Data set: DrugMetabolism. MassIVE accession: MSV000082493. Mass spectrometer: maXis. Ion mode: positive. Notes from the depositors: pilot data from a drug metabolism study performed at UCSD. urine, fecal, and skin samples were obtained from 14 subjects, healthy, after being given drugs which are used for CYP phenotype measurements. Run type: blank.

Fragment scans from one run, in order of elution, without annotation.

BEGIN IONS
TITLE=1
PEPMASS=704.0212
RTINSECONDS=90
644.0141 100
645.0176 12
83.0217 4
643.8719 4
646.0231 4
602.0201 4
END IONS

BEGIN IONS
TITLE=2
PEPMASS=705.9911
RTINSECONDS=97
644.0121 100
645.0198 30
705.9858 17
602.0123 9
572.9316 5
643.8712 5
569.8194 4
84.9094 4
278.8162 4
622.0615 3
558.5411 3
END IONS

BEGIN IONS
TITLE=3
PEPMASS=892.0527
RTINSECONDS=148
622.0271 100
271.0295 70
623.0175 25
272.0264 13
314.9922 10
532.4521 7
733.7636 7
526.8967 7
135.0002 7
796.8052 6
788.3365 6
226.9691 6
621.8929 6
645.0089 6
885.7874 6
624.0475 6
833.2957 6
540.0131 5
END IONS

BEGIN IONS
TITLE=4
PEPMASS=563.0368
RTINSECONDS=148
293.0138 100
295.0173 17
294.0190 14
250.8021 6
288.8686 6
311.0179 5
561.2014 4
158.9689 4
295.1526 4
441.2390 4
252.2682 4
293.2184 4
447.8929 3
520.9407 3
END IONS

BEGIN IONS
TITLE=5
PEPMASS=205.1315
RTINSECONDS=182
205.1330 100
178.1155 12
163.0020 3
119.9952 2
178.1704 2
179.1063 2
176.1825 2
END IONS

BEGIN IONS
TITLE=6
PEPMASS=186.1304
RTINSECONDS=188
163.1153 100
145.1053 37
127.0951 17
186.1312 14
164.0602 13
93.0360 11
181.1170 10
163.0816 9
75.0251 9
136.9494 8
89.0401 7
127.0123 7
162.0057 6
161.9353 6
181.0099 5
END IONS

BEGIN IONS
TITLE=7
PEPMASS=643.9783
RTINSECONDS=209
528.8675 100
502.7889 76
144.0805 73
451.9986 64
466.9826 63
599.0388 63
339.8644 61
316.1351 58
534.9713 54
540.7791 53
444.8538 46
471.1455 46
410.9815 44
556.7241 42
586.3834 42
560.9913 39
563.2156 39
587.0713 36
END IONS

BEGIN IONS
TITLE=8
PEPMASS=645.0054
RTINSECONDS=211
620.9882 100
338.9643 73
466.0220 73
383.0506 65
135.0039 48
457.0503 48
254.8170 44
361.9145 42
512.8346 42
378.9785 40
442.8407 39
602.0184 37
490.9902 35
522.7957 35
534.3071 35
602.9421 29
526.9266 27
414.9298 26
END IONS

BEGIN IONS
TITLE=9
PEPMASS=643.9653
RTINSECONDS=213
316.3900 100
424.4842 90
444.9400 76
623.9355 69
332.9130 63
278.9440 59
581.9636 55
154.8857 53
426.8326 51
598.9894 49
588.0704 47
135.0002 43
370.9357 43
460.7696 43
536.9479 41
558.7192 41
595.9141 41
520.8110 39
END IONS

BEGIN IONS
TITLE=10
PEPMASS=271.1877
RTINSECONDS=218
271.1874 100
83.0856 10
218.9135 10
204.9349 9
80.9460 8
151.1476 8
213.1071 5
END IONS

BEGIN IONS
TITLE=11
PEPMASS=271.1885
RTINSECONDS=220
271.1881 100
195.1354 19
202.9596 10
230.2440 9
224.9355 9
262.8738 8
256.1580 8
127.1119 7
255.1519 6
253.1742 5
END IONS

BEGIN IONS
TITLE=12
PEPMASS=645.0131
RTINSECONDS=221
645.0074 100
580.0511 64
244.1236 61
480.8808 61
527.8828 59
498.0017 48
299.1158 47
382.8506 43
531.1746 43
267.0425 41
441.9287 41
372.8805 39
422.7968 39
396.7904 36
475.5474 36
524.9922 35
572.6163 32
443.1394 29
END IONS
